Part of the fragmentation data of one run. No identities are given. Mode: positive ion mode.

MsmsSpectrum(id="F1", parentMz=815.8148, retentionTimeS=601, peak_mz=np.array([117.0703, 135.1291, 143.0820, 159.1122, 171.1174, 202.9585, 216.1497, 219.1793, 239.2414, 257.2437, 260.1626, 279.1243, 311.3051, 319.0769, 341.2032, 401.1523, 415.0889, 427.8628, 435.2497, 497.3015, 515.2614, 516.2624, 528.3113, 541.2786, 544.2976, 556.0864, 566.4717, 589.4182, 651.5297, 691.4824, 727.4570, 744.4503, 794.9231, 812.5350, 813.4470, 813.5298]), i=np.array([0.477, 0.459, 0.376, 0.468, 0.532, 0.468, 0.440, 0.385, 0.358, 0.358, 0.376, 0.422, 0.422, 0.459, 0.495, 0.367, 0.403, 0.449, 0.459, 0.981, 0.825, 0.523, 0.440, 0.394, 0.413, 0.477, 0.394, 0.394, 0.413, 0.541, 0.477, 0.403, 0.477, 0.376, 0.688, 1.000]))

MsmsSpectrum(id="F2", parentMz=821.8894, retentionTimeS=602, peak_mz=np.array([157.1155, 169.0129, 169.1009, 177.1831, 226.0432, 241.1596, 285.1068, 303.0919, 305.1219, 313.2740, 314.2753, 331.2511, 349.2346, 385.3728, 395.2162, 410.1818, 429.2592, 442.2226, 450.2596, 497.2951, 498.8805, 500.2548, 500.3215, 519.2743, 551.4319, 568.1923, 643.4537, 645.4692, 655.4669, 786.0333, 787.5292, 789.9545, 817.4714, 817.5591, 818.5160, 819.4865]), i=np.array([0.336, 0.343, 0.280, 0.385, 0.280, 0.273, 0.287, 0.280, 0.273, 1.000, 0.650, 0.315, 0.308, 0.412, 0.273, 0.371, 0.301, 0.301, 0.308, 0.545, 0.273, 0.315, 0.294, 0.322, 0.287, 0.308, 0.273, 0.273, 0.280, 0.315, 0.434, 0.294, 0.287, 0.468, 0.322, 0.371]))

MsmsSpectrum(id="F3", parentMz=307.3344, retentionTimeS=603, peak_mz=np.array([85.9661, 91.0529, 93.0710, 94.0709, 107.0793, 109.1047, 117.0673, 119.0824, 121.0261, 121.1010, 130.0748, 133.1017, 135.1172, 143.1274, 145.8686, 147.1186, 148.1219, 162.0323, 165.0860, 174.1400, 207.0930, 215.1783, 216.1792, 233.2108, 241.1260, 262.8628, 304.1637, 305.1614, 305.2206]), i=np.array([0.295, 0.336, 0.787, 0.303, 0.320, 0.328, 0.369, 0.377, 0.287, 0.361, 0.353, 0.344, 0.656, 0.435, 0.311, 0.344, 0.295, 0.410, 0.311, 0.517, 0.394, 0.590, 0.353, 0.402, 0.410, 0.377, 0.435, 1.000, 0.336]))

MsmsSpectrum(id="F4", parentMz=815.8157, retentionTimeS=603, peak_mz=np.array([127.0335, 145.0502, 146.0032, 149.1286, 155.0969, 155.9928, 173.1291, 185.1266, 193.9610, 215.1506, 226.9570, 265.0741, 283.1953, 287.1740, 310.1901, 330.2419, 339.2304, 413.2672, 427.8716, 432.2168, 461.1429, 475.3171, 497.3098, 498.3028, 515.2526, 534.2700, 543.2833, 547.4495, 554.2166, 559.2847, 559.5132, 685.4142, 726.4977, 811.4758, 812.4886, 813.5050]), i=np.array([0.345, 0.380, 0.331, 0.296, 0.331, 0.310, 0.289, 0.317, 0.310, 0.317, 0.416, 0.331, 0.282, 0.331, 0.366, 0.310, 0.296, 0.296, 0.296, 0.324, 0.282, 0.359, 0.972, 0.409, 0.282, 0.289, 0.444, 0.380, 0.310, 1.000, 0.345, 0.359, 0.324, 0.409, 0.352, 0.556]))

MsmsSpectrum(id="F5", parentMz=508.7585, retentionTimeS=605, peak_mz=np.array([118.1362, 161.1364, 162.9094, 172.1156, 226.9477, 256.2625, 268.2969, 270.3137, 280.8787, 296.3396, 306.9002, 340.3482, 347.6630, 349.1413, 371.1582, 402.3723, 413.2607, 440.3829, 445.3367, 463.2079, 505.3497, 506.4820]), i=np.array([0.684, 0.539, 0.526, 0.461, 0.961, 0.539, 0.803, 0.684, 0.763, 0.539, 1.000, 0.474, 0.579, 0.539, 0.474, 0.579, 0.961, 0.671, 0.526, 0.671, 0.461, 0.711]))

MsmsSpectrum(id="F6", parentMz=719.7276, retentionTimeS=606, peak_mz=np.array([145.1193, 156.1490, 158.9600, 219.1436, 226.9517, 232.1141, 251.1963, 255.9460, 263.1363, 267.2061, 276.2126, 296.8672, 312.2673, 347.2252, 350.8722, 355.2767, 362.9237, 383.3281, 395.2372, 403.2348, 407.1682, 411.2417, 430.9010, 446.9126, 469.2659, 522.6179, 537.4579, 559.4254, 568.7275, 577.3204, 608.8062, 637.2642, 655.4252, 699.0525, 716.3621, 716.4633]), i=np.array([0.528, 0.461, 0.472, 0.550, 0.584, 0.528, 0.438, 0.438, 0.427, 0.427, 0.461, 0.517, 0.427, 1.000, 0.461, 0.494, 0.427, 0.427, 0.483, 0.438, 0.483, 0.427, 0.505, 0.517, 0.483, 0.528, 0.539, 0.753, 0.629, 0.494, 0.741, 0.427, 0.573, 0.584, 0.483, 0.618]))

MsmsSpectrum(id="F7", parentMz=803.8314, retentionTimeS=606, peak_mz=np.array([109.0295, 136.8973, 239.2314, 243.0793, 251.1631, 313.2714, 333.1997, 371.1722, 373.1113, 413.2646, 414.2675, 415.2708, 429.1693, 443.1859, 493.2342, 497.3072, 498.3059, 505.2421, 551.2751, 569.3273, 625.3896, 639.4091, 640.3822, 679.4333, 680.4444, 681.4149, 682.4211, 719.4708, 721.4487, 733.4809, 734.4968, 761.4818, 762.4783, 789.5093, 790.5197, 801.6210]), i=np.array([0.135, 0.096, 0.175, 0.111, 0.201, 0.171, 0.132, 0.106, 0.116, 1.000, 0.249, 0.115, 0.101, 0.101, 0.126, 0.586, 0.251, 0.128, 0.136, 0.369, 0.171, 0.194, 0.119, 0.239, 0.098, 0.648, 0.315, 0.180, 0.338, 0.099, 0.099, 0.817, 0.323, 0.398, 0.105, 0.158]))

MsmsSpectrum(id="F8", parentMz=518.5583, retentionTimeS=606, peak_mz=np.array([133.0827, 154.9998, 157.1003, 224.8836, 228.1930, 249.0675, 270.2756, 270.3116, 286.3071, 361.1897, 362.1989, 365.7458, 399.1694, 415.0477, 417.2546, 418.2507, 429.2792, 434.9875, 451.3741, 462.0735, 472.9326, 473.3163, 473.3730, 474.3215, 488.3372, 488.7538, 501.4519, 502.8069, 515.3552, 515.3875, 516.3004, 516.5095]), i=np.array([0.358, 0.292, 0.372, 0.299, 0.358, 0.314, 0.270, 0.285, 0.314, 1.000, 0.686, 0.263, 0.285, 0.255, 0.197, 0.423, 0.307, 0.255, 0.920, 0.314, 0.263, 0.781, 0.328, 0.380, 0.365, 0.394, 0.277, 0.270, 0.832, 0.255, 0.314, 0.234]))

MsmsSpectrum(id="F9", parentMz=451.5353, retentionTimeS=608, peak_mz=np.array([130.8724, 131.1115, 146.0944, 173.0831, 179.1060, 236.1704, 261.1167, 279.1476, 301.1378, 307.1516, 317.1748, 340.3596, 370.7294, 371.0743, 383.1105, 385.1776, 413.0360, 413.2651, 414.2623, 426.2796, 432.1045, 449.1994, 449.2486, 449.2848, 449.3700, 449.4029, 451.5357]), i=np.array([0.209, 0.226, 0.305, 0.305, 0.232, 0.203, 0.243, 0.248, 0.226, 0.209, 0.237, 0.248, 0.345, 0.198, 0.215, 0.248, 0.299, 1.000, 0.181, 0.226, 0.243, 0.209, 0.203, 0.441, 0.186, 0.283, 0.198]))

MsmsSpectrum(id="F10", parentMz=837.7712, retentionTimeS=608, peak_mz=np.array([181.0499, 191.1058, 226.9485, 227.9530, 289.0898, 314.2789, 323.1955, 324.1944, 357.2867, 362.9238, 388.0102, 413.2636, 421.2944, 451.3824, 491.2621, 492.2601, 495.2987, 496.3033, 497.3132, 498.8960, 519.2917, 520.2982, 523.3378, 607.4318, 767.4672, 769.4853, 770.4918, 771.4898, 772.4918, 792.4700, 833.5414, 833.6227, 835.5410]), i=np.array([0.053, 0.041, 0.079, 0.077, 0.043, 0.041, 0.054, 0.041, 0.043, 0.061, 0.041, 0.074, 0.042, 0.099, 0.118, 0.067, 0.060, 0.055, 0.057, 0.045, 0.130, 0.077, 0.041, 0.054, 0.071, 1.000, 0.492, 0.192, 0.046, 0.051, 0.045, 0.043, 0.064]))

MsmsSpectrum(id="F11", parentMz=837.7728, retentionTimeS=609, peak_mz=np.array([158.9622, 226.9505, 243.2049, 259.0819, 270.1581, 315.1047, 377.2672, 451.3747, 491.2598, 495.2993, 496.3001, 496.5530, 498.9232, 519.2932, 523.4194, 536.3361, 566.8829, 593.3859, 634.8749, 635.9194, 681.4460, 702.8674, 767.4861, 769.4860, 770.4874, 771.4863, 772.5132, 773.5639, 791.4726, 793.4871, 799.4398, 833.5287, 833.6567, 834.4326, 834.5392, 835.5494]), i=np.array([0.063, 0.239, 0.054, 0.051, 0.066, 0.051, 0.048, 0.063, 0.139, 0.117, 0.050, 0.056, 0.048, 0.065, 0.049, 0.052, 0.064, 0.058, 0.049, 0.057, 0.048, 0.058, 0.067, 1.000, 0.413, 0.188, 0.048, 0.070, 0.084, 0.055, 0.048, 0.135, 0.052, 0.048, 0.136, 0.143]))

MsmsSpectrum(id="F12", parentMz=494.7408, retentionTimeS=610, peak_mz=np.array([155.1042, 157.1206, 158.9602, 213.1587, 226.9509, 271.2224, 288.9242, 294.8520, 294.9271, 295.1664, 295.8266, 306.8938, 358.6536, 360.3278, 384.1436, 393.7502, 397.4110, 415.2838, 426.7977, 429.2678, 435.2583, 453.7866, 457.1601, 460.7794, 478.8024, 481.2045, 486.6965, 491.3891, 492.0951, 492.5701, 493.0092]), i=np.array([0.168, 0.172, 0.168, 0.196, 1.000, 0.164, 0.260, 0.204, 0.172, 0.176, 0.224, 0.188, 0.168, 0.312, 0.168, 0.252, 0.168, 0.236, 0.244, 0.168, 0.200, 0.228, 0.168, 0.172, 0.208, 0.172, 0.164, 0.212, 0.164, 0.216, 0.252]))

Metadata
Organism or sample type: Cyanobacteria
Mass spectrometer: maXis
Preparation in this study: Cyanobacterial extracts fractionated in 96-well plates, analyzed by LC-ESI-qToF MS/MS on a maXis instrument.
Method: LC-ESI-qToF MS/MS, maXis
Title: Cyanobacteria
Repository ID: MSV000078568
